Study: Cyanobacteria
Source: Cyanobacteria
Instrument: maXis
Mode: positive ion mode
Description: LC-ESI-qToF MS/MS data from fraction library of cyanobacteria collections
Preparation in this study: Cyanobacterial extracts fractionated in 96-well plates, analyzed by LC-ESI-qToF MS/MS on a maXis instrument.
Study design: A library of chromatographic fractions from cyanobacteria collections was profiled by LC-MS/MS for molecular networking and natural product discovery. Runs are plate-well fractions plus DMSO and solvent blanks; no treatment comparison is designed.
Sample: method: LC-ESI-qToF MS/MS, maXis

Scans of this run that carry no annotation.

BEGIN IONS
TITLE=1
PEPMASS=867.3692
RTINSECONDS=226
109.0034 79
226.9439 80
234.0629 79
437.1913 124
438.1937 168
453.1652 999
454.1748 411
455.1747 225
688.2826 84
701.3141 82
END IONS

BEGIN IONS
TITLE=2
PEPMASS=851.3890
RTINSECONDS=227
218.1322 74
437.1929 999
437.2669 73
438.1967 437
454.1687 104
522.1697 80
626.7209 85
626.9751 81
706.3411 78
849.4511 128
END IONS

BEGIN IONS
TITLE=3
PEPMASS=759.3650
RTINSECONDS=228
178.0979 72
227.0969 72
413.2609 70
437.1028 125
437.1928 999
438.1983 205
439.1961 86
510.7355 69
695.6545 78
698.7551 72
END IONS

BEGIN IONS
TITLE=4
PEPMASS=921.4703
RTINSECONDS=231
505.1691 699
539.2028 728
566.0572 685
652.6597 628
677.9672 999
695.6392 614
732.5579 671
789.9993 856
790.9902 828
809.0494 699
END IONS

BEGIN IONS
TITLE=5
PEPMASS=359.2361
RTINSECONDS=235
131.0718 42
165.1337 37
172.8826 36
193.1221 43
195.0659 39
244.1320 40
313.0898 34
341.1690 45
343.0685 35
359.2403 999
END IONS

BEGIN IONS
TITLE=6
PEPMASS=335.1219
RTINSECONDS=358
84.0277 77
178.9913 67
195.8311 59
214.1554 60
235.1228 56
290.1863 67
292.9186 76
295.1663 63
325.1673 75
335.1235 999
END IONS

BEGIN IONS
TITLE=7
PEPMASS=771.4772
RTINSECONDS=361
149.0953 108
177.1351 123
378.8139 108
506.5926 106
509.7737 112
544.7722 93
631.7638 100
648.2687 117
670.9174 98
771.4878 999
END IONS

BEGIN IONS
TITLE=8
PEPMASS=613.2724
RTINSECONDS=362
278.8867 30
301.1406 222
302.1449 80
335.1253 999
336.1267 281
337.1358 31
END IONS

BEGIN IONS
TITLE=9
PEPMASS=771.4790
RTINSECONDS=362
171.0610 82
249.1113 88
275.1565 74
338.8792 74
360.9203 82
496.8336 73
572.2865 79
659.8840 76
686.8475 76
771.4825 999
END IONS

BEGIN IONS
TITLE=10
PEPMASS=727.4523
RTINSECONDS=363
335.1285 56
414.8322 56
507.2823 82
509.8003 65
526.8281 52
545.7989 69
583.2466 64
671.2263 59
694.4213 51
727.4561 999
END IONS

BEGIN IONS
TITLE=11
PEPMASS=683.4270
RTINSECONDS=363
125.9482 65
177.0900 54
220.9337 63
311.1807 60
313.1605 54
335.1282 121
409.1804 63
546.2640 58
661.5416 62
683.4321 999
END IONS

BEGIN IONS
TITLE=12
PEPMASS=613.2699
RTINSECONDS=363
299.1961 37
301.1389 229
302.1398 78
316.1508 37
335.1243 999
336.0748 43
336.1311 257
337.0059 40
337.1343 104
417.2192 37
END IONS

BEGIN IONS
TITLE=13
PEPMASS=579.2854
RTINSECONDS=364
123.0016 71
243.7527 78
299.1979 79
300.1955 116
301.1403 999
302.1416 219
303.1489 77
375.2235 74
484.3581 81
511.6940 75
END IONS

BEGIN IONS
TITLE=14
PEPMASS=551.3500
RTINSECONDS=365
128.0409 87
221.0344 96
273.1447 156
277.1407 197
286.1358 82
301.1434 161
348.1679 84
486.9023 82
502.8678 82
551.3539 999
END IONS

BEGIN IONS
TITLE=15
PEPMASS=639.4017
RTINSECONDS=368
187.1474 28
262.0471 26
301.1398 38
302.1357 26
321.2130 23
361.1614 23
362.2099 25
544.7379 30
550.4759 27
639.4062 999
END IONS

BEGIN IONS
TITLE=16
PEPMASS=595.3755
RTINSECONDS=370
155.0656 35
173.1234 32
199.0892 40
214.1174 39
226.9406 36
233.1075 33
317.1170 67
321.1171 35
537.1283 32
595.3798 999
END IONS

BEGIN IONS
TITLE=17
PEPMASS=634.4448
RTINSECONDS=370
183.0992 265
247.2000 310
283.0898 265
302.1394 299
353.2286 299
355.1277 277
521.1778 293
576.2586 316
617.4210 542
634.4522 999
END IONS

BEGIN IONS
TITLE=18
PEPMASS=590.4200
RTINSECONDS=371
149.0977 658
221.1378 721
247.2019 999
262.8861 658
291.2232 847
313.1827 873
326.9538 670
384.2094 696
573.3879 696
590.4231 809
END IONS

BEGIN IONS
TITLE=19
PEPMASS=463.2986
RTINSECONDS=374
178.9967 52
185.0815 53
187.0880 53
289.8950 53
337.1541 54
386.0647 53
395.8280 58
418.0936 55
461.2381 120
463.3001 999
END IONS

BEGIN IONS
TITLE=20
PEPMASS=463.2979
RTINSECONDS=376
151.1069 111
158.9621 93
189.0559 107
215.0901 111
243.1194 105
340.1406 95
365.0039 95
379.1699 91
386.6553 101
463.3036 999
END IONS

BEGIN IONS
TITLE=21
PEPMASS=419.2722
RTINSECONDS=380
77.8811 24
127.0383 26
162.1042 24
308.9202 26
314.9875 29
337.3274 25
372.8983 25
416.2927 25
417.2598 25
419.2756 999
END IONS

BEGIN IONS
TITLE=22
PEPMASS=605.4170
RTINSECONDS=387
260.0954 81
291.2280 76
301.1551 74
327.8753 81
508.3312 87
524.8147 86
539.6685 82
553.3709 79
581.4784 76
605.4225 999
END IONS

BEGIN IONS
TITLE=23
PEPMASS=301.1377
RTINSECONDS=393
152.0038 83
162.9747 80
202.1143 111
225.1068 75
247.0956 84
251.9087 122
258.1489 120
261.1766 81
299.1994 232
301.1392 999
END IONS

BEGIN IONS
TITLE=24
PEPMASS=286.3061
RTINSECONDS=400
156.1418 70
173.0582 71
187.0744 73
198.0322 83
208.0483 76
220.9326 107
233.1535 74
268.1139 77
284.2945 252
286.3102 999
END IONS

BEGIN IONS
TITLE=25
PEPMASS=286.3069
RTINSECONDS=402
172.1039 39
201.0998 40
209.0976 50
220.9288 76
226.0365 42
233.9383 41
268.2985 102
274.7474 47
284.2981 61
286.3111 999
END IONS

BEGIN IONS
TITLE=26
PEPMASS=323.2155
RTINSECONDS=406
102.8545 96
149.0927 160
166.0942 103
189.0394 75
221.1145 999
222.1183 136
226.9527 116
305.2043 104
321.2355 116
323.2176 319
END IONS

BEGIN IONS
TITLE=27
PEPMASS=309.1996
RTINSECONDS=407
122.1025 68
149.0902 104
190.1328 75
210.0798 73
243.1751 68
290.9395 75
296.8765 77
307.1499 108
307.2238 172
309.2031 999
END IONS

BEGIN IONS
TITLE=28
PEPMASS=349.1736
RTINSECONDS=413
175.0934 64
228.1450 65
249.1429 60
287.3289 71
290.1800 62
293.1815 71
304.2715 66
317.8946 64
347.1824 118
349.1773 999
END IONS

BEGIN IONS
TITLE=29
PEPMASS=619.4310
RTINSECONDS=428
201.0856 86
240.9644 85
279.1625 86
339.1798 86
346.1615 99
418.8878 92
490.3073 83
492.3719 97
571.1540 85
619.4371 999
END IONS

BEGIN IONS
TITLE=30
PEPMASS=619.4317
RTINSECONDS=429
147.0851 949
205.1220 783
258.7527 799
278.2025 799
288.9202 832
337.1998 832
349.1751 999
523.8177 866
555.5185 849
556.3585 783
END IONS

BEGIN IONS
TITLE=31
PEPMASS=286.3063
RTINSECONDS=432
118.0937 44
172.0620 41
204.9137 41
214.8610 41
220.9346 67
240.8840 38
264.8712 39
284.2917 91
284.3297 112
286.3100 999
END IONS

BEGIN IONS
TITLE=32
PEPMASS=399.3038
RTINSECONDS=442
235.0599 120
264.1463 93
270.9175 94
296.0853 145
303.1096 96
335.0250 94
357.4201 91
376.9374 109
381.2048 98
399.3061 999
END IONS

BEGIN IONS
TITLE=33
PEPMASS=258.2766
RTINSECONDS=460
144.9062 95
151.1143 93
182.1635 93
206.8329 93
214.0158 105
221.9436 97
232.9256 105
256.1849 97
256.2613 415
258.2780 999
END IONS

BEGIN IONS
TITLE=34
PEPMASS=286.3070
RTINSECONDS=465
127.1505 534
165.0622 569
216.8876 523
220.9425 836
229.9613 604
241.9107 546
255.1569 708
268.2996 569
277.8073 534
284.2989 999
END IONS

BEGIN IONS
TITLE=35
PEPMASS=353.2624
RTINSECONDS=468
196.1156 63
196.9862 62
235.1287 56
237.1505 85
249.1439 263
288.9229 141
310.0269 77
331.3003 90
351.2514 216
353.2663 999
END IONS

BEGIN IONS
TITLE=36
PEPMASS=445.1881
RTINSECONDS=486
165.0776 63
174.1229 48
233.1626 69
285.1636 55
350.2693 49
376.9142 55
399.2132 49
403.2118 52
443.3263 74
445.1917 999
END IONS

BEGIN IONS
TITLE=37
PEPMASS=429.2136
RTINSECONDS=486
143.0863 81
226.9514 208
232.0971 78
282.9263 62
301.2447 78
310.1144 81
340.2474 62
426.2646 64
427.2982 89
429.2175 999
END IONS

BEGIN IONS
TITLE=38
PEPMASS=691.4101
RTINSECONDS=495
127.0808 45
220.9346 31
274.1568 39
357.1449 49
357.2027 999
358.2077 230
359.2047 101
359.2343 36
360.2208 51
582.3956 33
END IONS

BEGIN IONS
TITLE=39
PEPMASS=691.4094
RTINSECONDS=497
72.0998 36
250.7195 40
273.1089 119
356.8262 48
357.2031 999
357.2574 40
358.2068 255
359.2068 96
634.9349 35
648.9536 38
END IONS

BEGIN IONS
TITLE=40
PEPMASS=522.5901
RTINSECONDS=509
199.9500 51
216.9874 52
228.0218 71
247.0707 58
270.3150 52
319.1664 54
357.2047 92
519.3333 57
520.1269 55
522.5972 999
END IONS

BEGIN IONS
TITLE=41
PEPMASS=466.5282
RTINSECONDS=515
121.0624 70
133.0826 74
155.1015 64
156.1393 64
159.0049 67
185.0871 68
202.9414 67
357.2057 94
382.8208 71
466.5345 999
END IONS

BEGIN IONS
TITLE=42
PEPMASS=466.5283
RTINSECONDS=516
193.1723 77
262.9218 118
357.2046 128
371.2172 83
428.2188 68
436.7328 71
442.1776 80
448.2122 85
449.3886 68
466.5342 999
END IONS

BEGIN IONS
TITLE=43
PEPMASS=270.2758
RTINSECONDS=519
135.1153 47
158.9596 114
166.1635 47
183.2287 60
184.9434 52
198.1105 47
245.9922 56
251.2045 46
268.1425 50
270.2781 999
END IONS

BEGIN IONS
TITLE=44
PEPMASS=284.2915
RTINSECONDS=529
49.0627 38
74.9651 41
79.0022 45
135.0644 32
141.1619 37
154.0719 33
215.0331 34
241.1558 35
252.1676 38
284.2938 999
END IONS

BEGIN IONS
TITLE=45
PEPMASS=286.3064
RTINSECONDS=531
145.0116 77
211.1372 83
220.9315 156
228.0788 83
268.3084 81
282.2269 72
284.2010 83
284.2367 77
284.2944 999
284.3542 73
END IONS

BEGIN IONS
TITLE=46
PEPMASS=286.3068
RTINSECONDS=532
171.1078 39
220.9422 35
225.1097 35
247.0736 33
266.2854 38
268.3006 38
271.2516 34
284.2914 368
284.3363 86
286.3100 999
END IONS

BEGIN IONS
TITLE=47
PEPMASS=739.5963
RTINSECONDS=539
292.7073 114
381.2961 999
382.2988 162
382.3524 109
385.2338 189
386.2324 105
434.2854 95
495.5870 88
735.6710 101
737.4875 99
END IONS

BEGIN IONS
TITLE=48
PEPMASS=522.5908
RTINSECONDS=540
207.1162 50
249.9442 68
270.3142 46
283.8271 48
302.3576 41
463.1706 61
467.5672 42
483.2807 43
520.3787 45
522.5940 999
END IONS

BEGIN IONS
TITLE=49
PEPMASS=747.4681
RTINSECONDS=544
158.9650 105
226.9515 126
291.3206 139
301.2174 97
381.2992 108
385.2349 999
386.2368 380
606.7440 99
709.3731 196
745.4301 99
END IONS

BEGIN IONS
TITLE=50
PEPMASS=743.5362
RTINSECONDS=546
110.1057 88
380.3501 81
381.2961 114
385.2332 999
386.2399 200
430.9174 94
432.2157 83
449.4231 107
491.2784 104
613.7852 104
END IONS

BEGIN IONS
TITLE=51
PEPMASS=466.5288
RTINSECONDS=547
132.0903 41
222.1130 43
243.9429 45
317.3202 42
348.2350 44
386.9497 44
424.0448 43
450.5035 42
464.7193 42
466.5350 999
END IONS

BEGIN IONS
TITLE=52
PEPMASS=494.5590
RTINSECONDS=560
73.0833 43
226.9500 111
270.3193 39
274.1308 40
288.9172 151
381.2854 44
430.9165 74
491.7584 36
492.5428 82
494.5664 999
END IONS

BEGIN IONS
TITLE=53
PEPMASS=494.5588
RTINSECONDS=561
158.1578 44
220.9268 49
226.9518 151
227.9526 44
242.2452 40
288.9223 43
382.8678 41
385.2245 59
445.1917 43
494.5648 999
END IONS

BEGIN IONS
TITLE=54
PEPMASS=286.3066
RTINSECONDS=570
113.1335 65
125.0965 65
142.0882 64
217.0755 61
226.9172 55
230.8558 59
253.1012 59
262.9187 67
284.3224 96
286.3094 999
END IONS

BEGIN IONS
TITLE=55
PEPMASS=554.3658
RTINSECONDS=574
133.0811 87
226.9489 141
254.1499 113
418.2521 94
418.9525 91
488.8578 96
518.3421 102
543.8771 107
552.8609 98
554.3704 999
END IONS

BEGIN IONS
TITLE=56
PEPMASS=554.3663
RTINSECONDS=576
99.1166 74
380.2913 101
417.7523 76
486.8706 73
543.8794 125
551.8879 74
552.3987 116
552.5787 85
552.6484 87
554.3721 999
END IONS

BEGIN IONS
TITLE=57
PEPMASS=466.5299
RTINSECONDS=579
203.1118 37
211.1433 43
242.2835 119
264.9267 41
269.2953 41
270.3087 36
331.2256 38
348.1793 38
396.2921 37
466.5347 999
END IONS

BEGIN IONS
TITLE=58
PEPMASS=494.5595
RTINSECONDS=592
226.9501 114
270.8683 38
288.9255 55
289.9223 33
362.9214 42
375.3624 33
418.7412 32
448.7896 34
471.8000 50
494.5661 999
END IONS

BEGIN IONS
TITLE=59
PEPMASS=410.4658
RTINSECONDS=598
169.1273 227
185.1142 161
187.1344 164
294.0307 168
295.2777 196
301.1367 475
302.1504 147
303.3279 192
376.2654 203
410.4708 999
END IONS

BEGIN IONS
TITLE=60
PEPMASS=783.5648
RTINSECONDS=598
226.9467 39
301.1384 116
393.2964 999
394.3011 309
413.2653 608
414.2690 177
415.2739 39
END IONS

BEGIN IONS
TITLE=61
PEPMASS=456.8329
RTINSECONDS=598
144.9806 48
171.0195 54
204.1653 64
271.0387 55
301.1423 100
311.0335 62
413.2666 999
414.2671 391
415.2726 103
433.2915 52
END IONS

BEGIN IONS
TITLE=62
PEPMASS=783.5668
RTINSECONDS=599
301.1401 64
393.2955 999
394.3002 278
395.3094 57
413.2646 435
414.2679 145
END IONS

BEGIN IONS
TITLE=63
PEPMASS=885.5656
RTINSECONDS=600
413.2639 476
414.2664 49
494.5604 408
495.2977 999
495.5644 151
496.3039 386
496.5660 55
497.3026 55
514.2943 47
885.5713 129
END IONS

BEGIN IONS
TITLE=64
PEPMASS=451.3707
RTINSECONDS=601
191.1774 61
222.1068 96
239.1543 65
244.0577 66
346.9062 73
367.7127 118
413.2670 999
414.2745 242
449.2914 71
451.3748 812
END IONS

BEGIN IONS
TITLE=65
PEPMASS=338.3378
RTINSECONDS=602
111.1163 53
135.1178 72
149.1330 72
226.2183 57
240.2254 74
268.2638 70
303.3067 132
321.3160 136
322.3194 149
338.3403 999
END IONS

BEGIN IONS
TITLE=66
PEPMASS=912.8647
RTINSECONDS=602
132.9909 77
204.9996 84
226.9503 161
522.5960 999
523.6003 448
524.6066 104
527.4777 87
552.2681 127
639.2402 84
819.7450 81
END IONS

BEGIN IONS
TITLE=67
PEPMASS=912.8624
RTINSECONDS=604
226.9535 212
420.8580 75
522.0565 75
522.5938 999
522.6606 118
523.5999 361
524.5999 92
551.2679 103
643.2064 78
909.6519 75
END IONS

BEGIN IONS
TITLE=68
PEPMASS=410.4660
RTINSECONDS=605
140.0526 238
186.2132 297
187.1314 238
189.0148 216
229.1891 254
252.8729 216
301.1444 502
334.9955 335
397.7944 281
410.4662 999
END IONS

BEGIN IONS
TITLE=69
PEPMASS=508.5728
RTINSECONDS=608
184.8867 669
226.9520 580
306.8926 999
362.9196 553
393.2862 749
395.7332 517
397.3106 517
413.2670 606
476.3320 526
481.7948 562
END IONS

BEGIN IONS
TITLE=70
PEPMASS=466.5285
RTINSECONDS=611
158.9696 33
184.8858 29
201.1278 32
214.2530 29
215.8306 29
226.9510 40
242.2824 39
420.1838 29
427.2936 41
466.5354 999
END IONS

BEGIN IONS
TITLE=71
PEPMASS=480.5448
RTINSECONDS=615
158.9653 79
226.9542 89
242.2793 70
317.1497 66
364.2062 68
377.2234 66
397.4099 80
413.2660 185
423.3644 74
480.5488 999
END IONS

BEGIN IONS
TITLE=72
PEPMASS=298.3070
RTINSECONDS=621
141.0867 95
184.8830 150
185.0983 79
187.9907 71
243.9122 81
252.8769 76
262.2644 83
273.1470 67
279.2195 67
298.3103 999
END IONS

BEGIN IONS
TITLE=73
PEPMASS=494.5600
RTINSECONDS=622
114.1562 20
158.9650 29
226.9513 119
318.7968 27
362.9262 37
418.9778 20
461.2375 21
467.2756 20
492.5464 70
494.5652 999
END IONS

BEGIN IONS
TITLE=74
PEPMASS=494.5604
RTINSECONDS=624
158.9642 36
226.9529 103
288.9178 33
289.9560 29
311.1736 23
318.7892 23
320.8750 23
362.9175 38
492.5479 39
494.5646 999
END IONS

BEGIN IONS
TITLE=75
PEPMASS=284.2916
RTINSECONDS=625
79.9819 49
132.1383 60
135.0784 60
192.8709 56
218.9188 65
226.2162 55
252.2027 58
261.9001 49
284.2943 999
END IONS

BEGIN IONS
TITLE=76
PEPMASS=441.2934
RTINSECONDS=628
157.9976 33
158.9667 38
268.8737 32
306.8885 61
315.1624 60
322.9677 29
406.2106 29
438.5082 103
439.5121 143
441.2978 999
END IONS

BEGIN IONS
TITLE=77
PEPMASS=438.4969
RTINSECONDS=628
219.1298 138
220.9218 189
242.2885 145
273.8638 161
315.1431 145
340.3647 142
371.1619 161
389.1644 161
395.8123 193
438.5032 999
END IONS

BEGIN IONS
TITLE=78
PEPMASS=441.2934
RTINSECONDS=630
182.0292 32
205.0849 33
226.9516 58
306.8878 45
371.1519 36
391.0318 35
438.4994 163
439.3570 31
439.5054 184
441.2961 999
END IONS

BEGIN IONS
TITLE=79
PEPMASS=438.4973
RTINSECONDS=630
254.8788 138
304.8932 125
315.1598 172
388.0934 140
394.4594 127
408.3557 140
414.1152 127
435.3353 138
436.4810 132
438.5005 999
END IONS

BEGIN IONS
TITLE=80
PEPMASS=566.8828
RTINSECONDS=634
158.9652 148
226.9504 999
244.9820 81
294.9359 289
309.8971 80
320.8573 76
362.9281 888
362.9840 78
430.9121 570
551.4819 83
END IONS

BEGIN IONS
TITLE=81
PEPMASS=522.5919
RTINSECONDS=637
252.8750 12
270.3082 15
320.8620 41
386.7684 10
388.8548 19
437.2019 10
480.1265 9
519.8337 15
520.5710 12
522.5948 999
END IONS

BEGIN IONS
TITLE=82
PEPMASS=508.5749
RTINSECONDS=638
226.9515 168
229.8672 56
256.2587 58
441.2961 186
442.2969 118
449.8137 58
472.5291 55
488.9850 61
505.3166 96
508.5797 999
END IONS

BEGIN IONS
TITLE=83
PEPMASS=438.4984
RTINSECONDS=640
118.8367 17
215.2585 21
242.2784 17
308.8325 16
317.9721 15
319.1515 21
336.9288 19
363.0442 15
371.1646 24
438.5031 999
END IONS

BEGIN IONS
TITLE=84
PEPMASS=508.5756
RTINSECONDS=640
156.9833 63
218.9204 63
226.9437 97
256.2483 66
270.1313 68
296.3383 63
320.8605 66
441.3026 140
506.5592 117
508.5790 999
END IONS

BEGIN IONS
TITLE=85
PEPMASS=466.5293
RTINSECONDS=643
158.9722 64
242.2807 67
298.1641 67
331.0005 85
346.7615 64
463.2651 67
463.3123 64
463.4065 68
464.2866 64
466.5322 999
END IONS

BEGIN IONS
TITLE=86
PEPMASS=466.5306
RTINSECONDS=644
226.9521 127
242.2855 100
327.8759 56
334.8210 52
431.2873 54
442.8097 52
452.8888 72
463.7797 70
464.2528 77
466.5330 999
END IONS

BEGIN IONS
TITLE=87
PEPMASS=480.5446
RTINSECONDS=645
118.9716 58
226.9542 59
228.1393 55
242.9182 52
279.1696 46
338.1474 49
438.4986 47
441.3021 205
442.3037 130
480.5493 999
END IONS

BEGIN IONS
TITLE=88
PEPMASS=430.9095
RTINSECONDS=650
156.2037 43
158.9641 87
226.9498 999
227.9552 104
252.8687 49
294.9359 41
320.8633 69
362.9206 70
395.0716 43
429.3120 114
END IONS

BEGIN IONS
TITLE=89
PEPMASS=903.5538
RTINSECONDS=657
158.9632 338
226.9503 999
227.9492 105
362.9257 274
430.9108 270
566.8851 121
702.8669 119
770.8433 244
886.5480 111
901.5445 107
END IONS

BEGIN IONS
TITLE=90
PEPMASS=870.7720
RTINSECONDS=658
158.9654 168
226.9501 999
242.9305 102
317.2123 116
318.2107 108
420.8213 102
430.9138 202
455.3238 145
566.5784 104
702.8547 116
END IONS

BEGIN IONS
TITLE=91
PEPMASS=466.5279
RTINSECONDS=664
107.1228 67
226.9512 262
264.1497 65
264.9266 80
284.2839 64
374.0066 71
448.4863 91
464.2008 68
464.5232 63
466.5340 999
END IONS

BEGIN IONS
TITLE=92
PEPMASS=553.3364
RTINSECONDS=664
171.1393 107
214.1238 100
216.9259 170
441.2149 150
452.6942 104
497.2820 999
498.2815 612
498.3836 102
509.5717 100
550.6224 235
END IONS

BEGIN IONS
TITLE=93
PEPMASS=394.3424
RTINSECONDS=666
134.0960 144
141.1151 54
190.9028 68
225.1134 68
277.1815 62
322.2481 54
323.2560 65
324.2613 68
336.2693 57
394.3441 999
END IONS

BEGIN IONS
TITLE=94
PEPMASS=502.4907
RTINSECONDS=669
162.9400 69
184.8885 115
226.9546 208
228.9757 79
320.8674 117
438.2693 72
499.8245 75
500.3644 109
500.5131 138
502.4936 999
END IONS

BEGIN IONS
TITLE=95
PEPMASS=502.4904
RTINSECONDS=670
184.8855 47
226.9496 43
320.8649 101
362.9272 36
363.9245 80
364.9348 39
388.8475 78
499.3613 46
500.5184 83
502.4926 999
END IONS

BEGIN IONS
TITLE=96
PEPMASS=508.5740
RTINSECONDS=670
158.9619 103
252.8788 95
254.2892 95
270.3105 108
371.1781 95
439.1598 95
469.3232 211
470.3329 106
487.8149 97
508.5736 999
END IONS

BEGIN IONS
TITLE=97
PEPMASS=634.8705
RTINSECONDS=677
158.9634 281
205.7871 96
226.9506 974
294.9390 322
362.9280 999
363.9483 160
430.9133 819
431.9229 169
498.8979 403
631.5118 92
END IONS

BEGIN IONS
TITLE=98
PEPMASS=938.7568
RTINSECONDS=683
158.9670 161
175.1561 130
226.9502 999
294.9442 244
362.9203 168
430.9108 165
498.9046 206
573.2568 145
634.8681 139
702.8710 174
END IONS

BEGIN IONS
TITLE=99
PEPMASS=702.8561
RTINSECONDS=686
158.9673 222
226.9512 999
362.9287 402
430.9150 827
431.9211 180
498.8987 274
499.9139 130
566.8756 156
699.4958 154
700.5339 146
END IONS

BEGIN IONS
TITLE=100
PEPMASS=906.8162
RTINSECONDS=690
226.9497 999
362.9246 312
430.9139 272
498.8976 190
566.8954 208
634.8752 228
702.8571 152
770.8483 195
904.5517 165
904.5637 139
END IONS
